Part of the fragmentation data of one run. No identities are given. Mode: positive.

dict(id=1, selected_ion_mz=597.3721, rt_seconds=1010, data={176.072: 3, 187.063: 10, 188.070: 2, 214.086: 2, 256.170: 8, 257.173: 3, 280.169: 3, 298.181: 2, 299.188: 13, 300.196: 100, 301.200: 18, 597.368: 9})

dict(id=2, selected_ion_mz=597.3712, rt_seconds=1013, data={158.062: 2, 172.076: 2, 186.093: 2, 187.063: 7, 188.069: 2, 214.086: 2, 256.170: 11, 257.174: 2, 280.171: 2, 298.180: 3, 299.187: 12, 300.197: 100, 301.199: 16, 302.201: 2, 597.366: 8})

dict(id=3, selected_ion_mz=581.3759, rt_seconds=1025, data={173.085: 14, 186.093: 8, 197.084: 12, 198.090: 10, 212.108: 50, 213.112: 10, 226.124: 7, 282.185: 100, 283.190: 29, 284.196: 6, 392.293: 5, 581.374: 59})

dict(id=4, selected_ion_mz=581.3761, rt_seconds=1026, data={173.085: 16, 186.092: 7, 197.083: 12, 198.089: 7, 212.107: 53, 213.112: 13, 226.123: 9, 240.138: 6, 282.186: 100, 283.192: 33, 581.373: 65})

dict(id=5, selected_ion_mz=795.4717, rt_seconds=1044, data={280.171: 5, 300.197: 100, 301.201: 16, 795.467: 19})

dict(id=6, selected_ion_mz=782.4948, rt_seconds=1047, data={71.050: 25, 85.029: 69, 111.044: 24, 129.055: 80, 147.066: 53, 171.065: 13, 191.182: 24, 209.190: 58, 227.201: 88, 228.206: 24, 239.092: 18, 245.212: 15, 293.123: 62, 471.405: 100, 472.408: 31, 493.388: 29, 782.493: 55})

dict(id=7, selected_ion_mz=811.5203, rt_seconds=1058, data={293.209: 9, 315.105: 39, 316.110: 6, 333.116: 5, 519.404: 20, 520.405: 6, 585.325: 6, 665.458: 8, 811.517: 100})

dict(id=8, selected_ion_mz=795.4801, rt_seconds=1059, data={85.028: 3, 129.056: 4, 300.197: 100, 301.199: 20, 795.469: 18})

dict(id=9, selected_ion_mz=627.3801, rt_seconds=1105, data={158.060: 7, 170.060: 12, 172.075: 5, 173.084: 4, 184.076: 4, 198.090: 4, 254.153: 7, 256.169: 23, 282.185: 13, 298.179: 11, 300.196: 100, 301.199: 25, 329.199: 9, 627.375: 7})

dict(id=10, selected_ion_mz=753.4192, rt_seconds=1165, data={101.071: 13, 119.086: 6, 120.089: 4, 463.267: 4, 753.417: 100})

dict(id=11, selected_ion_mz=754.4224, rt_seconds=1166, data={101.071: 100, 119.085: 5, 754.420: 27})

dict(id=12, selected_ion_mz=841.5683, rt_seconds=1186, data={295.225: 9, 315.104: 38, 549.448: 16, 550.447: 7, 587.338: 5, 695.508: 5, 841.560: 100})

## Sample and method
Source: Burkholderia
MS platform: impact
Time: 48 h
Strain: Burkholderia multivorans CF-1
Extract: ethyl acetate
Medium: LB
Study: Burkholderia trimethoprim LB
